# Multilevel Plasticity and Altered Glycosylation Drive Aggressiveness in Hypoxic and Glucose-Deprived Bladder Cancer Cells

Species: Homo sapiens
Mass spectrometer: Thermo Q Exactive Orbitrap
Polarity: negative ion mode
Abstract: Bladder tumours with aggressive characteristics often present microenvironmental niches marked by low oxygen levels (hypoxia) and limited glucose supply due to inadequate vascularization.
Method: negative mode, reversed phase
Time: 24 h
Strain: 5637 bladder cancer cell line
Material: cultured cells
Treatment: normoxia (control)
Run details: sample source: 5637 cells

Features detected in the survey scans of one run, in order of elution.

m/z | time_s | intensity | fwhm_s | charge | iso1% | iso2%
450.003 | 396 | 1.7e5 | 7 | - | - | -
284.994 | 396 | 1.7e5 | 5 | - | - | -
432.016 | 396 | 1.6e5 | 7 | - | - | -
371.042 | 396 | 1.6e5 | 8 | - | - | -
422.984 | 396 | 1.5e5 | 7 | - | - | -
401.063 | 396 | 1.4e5 | 7 | - | - | -
498.968 | 396 | 1.4e5 | 7 | - | - | -
225.111 | 396 | 1.4e5 | 5 | - | - | -
420.990 | 396 | 1.4e5 | 7 | - | - | -
161.884 | 396 | 1.4e5 | 125 | - | - | -
434.030 | 396 | 1.3e5 | 8 | - | - | -
301.059 | 396 | 1.3e5 | 5 | - | - | -
136.871 | 396 | 1.2e5 | 242 | - | - | -
319.048 | 396 | 1.2e5 | 5 | - | - | -
482.996 | 396 | 1.2e5 | 7 | - | - | -
187.854 | 396 | 9.1e4 | 28 | - | - | -
562.971 | 396 | 8.5e4 | 5 | - | - | -
407.012 | 396 | 7.7e4 | 5 | - | - | -
388.033 | 396 | 7.3e4 | 5 | - | - | -
372.059 | 396 | 6.9e4 | 5 | - | - | -
419.994 | 396 | 6.4e4 | 5 | - | - | -
439.974 | 396 | 6.1e4 | 5 | - | - | -
169.087 | 398 | 8.7e4 | 264 | - | - | -
173.957 | 398 | 6.4e4 | 16 | - | - | -
183.102 | 398 | 6.0e4 | 16 | - | - | -
130.965 | 398 | 5.7e4 | 17 | - | - | -
146.024 | 398 | 5.5e4 | 29 | - | - | -
159.886 | 399 | 2.5e5 | 133 | - | - | -
214.891 | 399 | 9.7e4 | 11 | - | - | -
215.129 | 399 | 8.7e4 | 7 | - | - | -
180.862 | 399 | 6.2e4 | 32 | - | - | -
392.935 | 399 | 5.7e4 | 11 | - | - | -
269.083 | 400 | 3.5e5 | 5 | - | - | -
293.177 | 400 | 2.9e5 | 8 | - | - | -
176.962 | 400 | 2.1e5 | 20 | - | - | -
295.156 | 400 | 1.7e5 | 5 | - | - | -
311.224 | 402 | 6.0e4 | 22 | - | - | -
329.846 | 402 | 4.9e4 | 7 | - | - | -
148.967 | 403 | 1.9e5 | 204 | - | - | -
215.165 | 403 | 1.7e5 | 8 | - | - | -
320.903 | 403 | 7.4e4 | 69 | - | - | -
183.004 | 403 | 5.6e4 | 20 | - | - | -
189.870 | 403 | 5.3e4 | 13 | - | - | -
316.802 | 403 | 5.1e4 | 20 | - | - | -
193.877 | 404 | 1.9e5 | 192 | - | - | -
192.950 | 404 | 1.1e5 | 251 | - | - | -
467.836 | 404 | 8.5e4 | 38 | - | - | -
150.920 | 404 | 6.5e4 | 16 | - | - | -
337.893 | 404 | 6.2e4 | 22 | - | - | -
249.150 | 406 | 2.2e5 | 8 | - | - | -
305.079 | 406 | 2.0e5 | 7 | - | - | -
286.977 | 406 | 1.9e5 | 11 | - | - | -
174.948 | 406 | 1.3e5 | 17 | - | - | -
213.150 | 406 | 1.2e5 | 9 | - | - | -
342.824 | 406 | 6.2e4 | 12 | - | - | -
483.808 | 406 | 6.0e4 | 18 | - | - | -
204.967 | 406 | 5.9e4 | 13 | - | - | -
326.831 | 406 | 5.2e4 | 13 | - | - | -
376.814 | 407 | 8.1e4 | 32 | - | - | -
456.790 | 407 | 7.1e4 | 25 | - | - | -
157.863 | 407 | 6.3e4 | 9 | - | - | -
175.017 | 407 | 6.1e4 | 24 | - | - | -
75.008 | 407 | 5.6e4 | 13 | - | - | -
189.844 | 407 | 4.7e4 | 8 | - | - | -
182.885 | 408 | 7.8e4 | 103 | - | - | -
375.817 | 408 | 7.5e4 | 33 | - | - | -
114.001 | 408 | 7.0e4 | 34 | - | - | -
231.035 | 408 | 6.9e4 | 24 | - | - | -
161.948 | 408 | 5.3e4 | 15 | - | - | -
276.898 | 410 | 7.4e4 | 20 | - | - | -
195.874 | 410 | 7.0e4 | 58 | - | - | -
387.878 | 410 | 6.6e4 | 103 | - | - | -
518.834 | 410 | 6.0e4 | 17 | - | - | -
344.863 | 410 | 4.9e4 | 16 | - | - | -
176.961 | 411 | 2.3e5 | 81 | - | - | -
443.278 | 411 | 1.7e5 | 5 | - | - | -
214.869 | 411 | 7.4e4 | 61 | - | - | -
502.860 | 411 | 7.0e4 | 37 | - | - | -
496.306 | 411 | 6.8e4 | 9 | - | - | -
403.832 | 411 | 6.8e4 | 9 | - | - | -
171.066 | 411 | 6.7e4 | 142 | - | - | -
281.856 | 411 | 6.2e4 | 26 | - | - | -
280.906 | 411 | 6.0e4 | 37 | - | - | -
229.181 | 411 | 5.7e4 | 5 | - | - | -
185.022 | 411 | 5.3e4 | 16 | - | - | -
351.186 | 412 | 9.7e4 | 20 | - | - | -
301.098 | 412 | 8.6e4 | 16 | - | - | -
356.925 | 412 | 6.3e4 | 109 | - | - | -
450.264 | 414 | 2.6e5 | 8 | - | - | -
369.873 | 414 | 1.1e5 | 156 | - | - | -
405.865 | 414 | 7.9e4 | 67 | - | - | -
344.958 | 414 | 7.0e4 | 242 | - | - | -
357.827 | 414 | 5.7e4 | 25 | - | - | -
154.898 | 415 | 1.4e5 | 211 | - | - | -
174.948 | 415 | 1.2e5 | 21 | - | - | -
408.253 | 415 | 1.1e5 | 5 | - | - | -
101.060 | 415 | 7.0e4 | 21 | - | - | -
274.910 | 415 | 5.7e4 | 11 | - | - | -
384.848 | 415 | 5.7e4 | 30 | - | - | -
227.083 | 416 | 1.4e5 | 11 | - | - | -
176.969 | 416 | 9.2e4 | 189 | - | - | -
362.875 | 416 | 7.2e4 | 32 | - | - | -
241.218 | 416 | 6.5e4 | 9 | - | - | -
215.881 | 418 | 6.5e5 | 382 | - | - | -
539.320 | 418 | 4.0e5 | 16 | - | - | -
217.098 | 418 | 2.3e5 | 9 | - | - | -
225.150 | 418 | 1.1e5 | 25 | - | - | -
177.966 | 418 | 1.1e5 | 189 | - | - | -
226.945 | 418 | 1.0e5 | 133 | - | - | -
163.951 | 418 | 8.4e4 | 188 | - | - | -
318.907 | 418 | 5.8e4 | 33 | - | - | -
163.872 | 418 | 5.8e4 | 23 | - | - | -
310.903 | 418 | 5.2e4 | 20 | - | - | -
197.852 | 419 | 5.4e5 | 346 | - | - | -
206.922 | 419 | 5.2e5 | 379 | - | - | -
212.864 | 419 | 4.0e5 | 154 | - | - | -
179.903 | 419 | 3.2e5 | 431 | - | - | -
444.335 | 419 | 1.9e5 | 7 | - | - | -
187.853 | 419 | 1.1e5 | 30 | - | - | -
187.870 | 419 | 1.1e5 | 29 | - | - | -
265.852 | 419 | 1.1e5 | 226 | - | - | -
214.891 | 419 | 8.0e4 | 13 | - | - | -
329.846 | 419 | 6.0e4 | 15 | - | - | -
353.871 | 419 | 6.0e4 | 30 | - | - | -
213.917 | 419 | 6.0e4 | 25 | - | - | -
185.155 | 419 | 5.9e4 | 42 | - | - | -
308.886 | 419 | 5.9e4 | 38 | - | - | -
180.913 | 419 | 5.7e4 | 17 | - | - | -
174.894 | 419 | 5.6e4 | 20 | - | - | -
159.042 | 419 | 5.5e4 | 8 | - | - | -
176.906 | 419 | 5.0e4 | 24 | - | - | -
321.906 | 420 | 4.8e5 | 182 | - | - | -
239.914 | 420 | 1.7e5 | 189 | - | - | -
389.893 | 420 | 8.9e4 | 89 | - | - | -
128.035 | 420 | 6.1e4 | 9 | - | - | -
253.145 | 420 | 5.6e4 | 11 | - | - | -
234.159 | 420 | 4.9e4 | 8 | - | - | -
175.968 | 422 | 6.0e5 | 396 | - | - | -
459.204 | 422 | 5.6e5 | 8 | 1 | 30 | -
305.928 | 422 | 2.4e5 | 181 | - | - | -
208.961 | 422 | 2.1e5 | 197 | - | - | -
257.213 | 422 | 9.1e4 | 32 | - | - | -
195.939 | 422 | 8.2e4 | 180 | - | - | -
263.878 | 422 | 5.7e4 | 15 | - | - | -
166.924 | 423 | 6.1e5 | 403 | - | - | -
208.098 | 423 | 5.2e5 | 15 | - | - | -
372.902 | 423 | 1.9e5 | 358 | - | - | -
214.891 | 423 | 7.8e4 | 24 | - | - | -
294.887 | 424 | 2.5e5 | 114 | - | - | -
165.939 | 424 | 1.1e5 | 213 | - | - | -
449.849 | 424 | 8.6e4 | 86 | - | - | -
164.874 | 424 | 7.2e4 | 110 | - | - | -
160.982 | 424 | 4.8e4 | 20 | - | - | -
555.307 | 425 | 1.6e5 | 15 | - | - | -
174.948 | 425 | 1.2e5 | 20 | - | - | -
315.255 | 425 | 1.0e5 | 5 | - | - | -
528.288 | 425 | 1.0e5 | 15 | - | - | -
540.323 | 425 | 7.8e4 | 12 | - | - | -
178.920 | 425 | 7.3e4 | 87 | - | - | -
378.846 | 425 | 7.1e4 | 60 | - | - | -
451.863 | 425 | 5.7e4 | 34 | - | - | -
353.896 | 425 | 5.2e4 | 15 | - | - | -
130.983 | 427 | 2.8e5 | 375 | - | - | -
187.847 | 427 | 8.7e4 | 74 | - | - | -
267.875 | 427 | 5.3e4 | 26 | - | - | -
175.951 | 428 | 8.2e4 | 188 | - | - | -
171.020 | 428 | 6.5e4 | 106 | - | - | -
183.914 | 429 | 2.0e5 | 199 | - | - | -
305.918 | 429 | 9.4e4 | 160 | - | - | -
194.956 | 429 | 6.1e4 | 106 | - | - | -
233.809 | 429 | 5.7e4 | 44 | - | - | -
518.833 | 429 | 5.7e4 | 5 | - | - | -
181.917 | 431 | 5.2e5 | 208 | - | - | -
500.280 | 431 | 3.7e5 | 7 | - | - | -
564.333 | 431 | 1.8e5 | 8 | - | - | -
338.920 | 431 | 1.3e5 | 119 | - | - | -
174.969 | 431 | 9.9e4 | 65 | - | - | -
118.926 | 431 | 6.8e4 | 15 | - | - | -
231.035 | 431 | 5.7e4 | 21 | - | - | -
229.145 | 431 | 5.7e4 | 5 | - | - | -
193.959 | 431 | 5.0e4 | 17 | - | - | -
243.197 | 432 | 2.8e5 | 8 | - | - | -
526.317 | 432 | 1.6e5 | 7 | - | - | -
281.250 | 432 | 1.1e5 | 8 | - | - | -
235.973 | 432 | 7.5e4 | 169 | - | - | -
257.177 | 432 | 6.0e4 | 5 | - | - | -
392.935 | 432 | 5.8e4 | 11 | - | - | -
157.863 | 432 | 5.1e4 | 15 | - | - | -
215.869 | 432 | 4.9e4 | 9 | - | - | -
285.208 | 433 | 1.5e5 | 7 | - | - | -
241.181 | 433 | 1.4e5 | 37 | - | - | -
215.165 | 433 | 1.2e5 | 7 | - | - | -
293.177 | 433 | 7.2e4 | 29 | - | - | -
211.947 | 433 | 6.5e4 | 71 | - | - | -
189.843 | 433 | 5.6e4 | 30 | - | - | -
393.251 | 437 | 2.2e5 | 7 | - | - | -
214.876 | 437 | 1.2e5 | 22 | - | - | -
174.966 | 437 | 6.7e4 | 26 | - | - | -
272.960 | 437 | 6.5e4 | 83 | - | - | -
192.929 | 437 | 6.1e4 | 30 | - | - | -
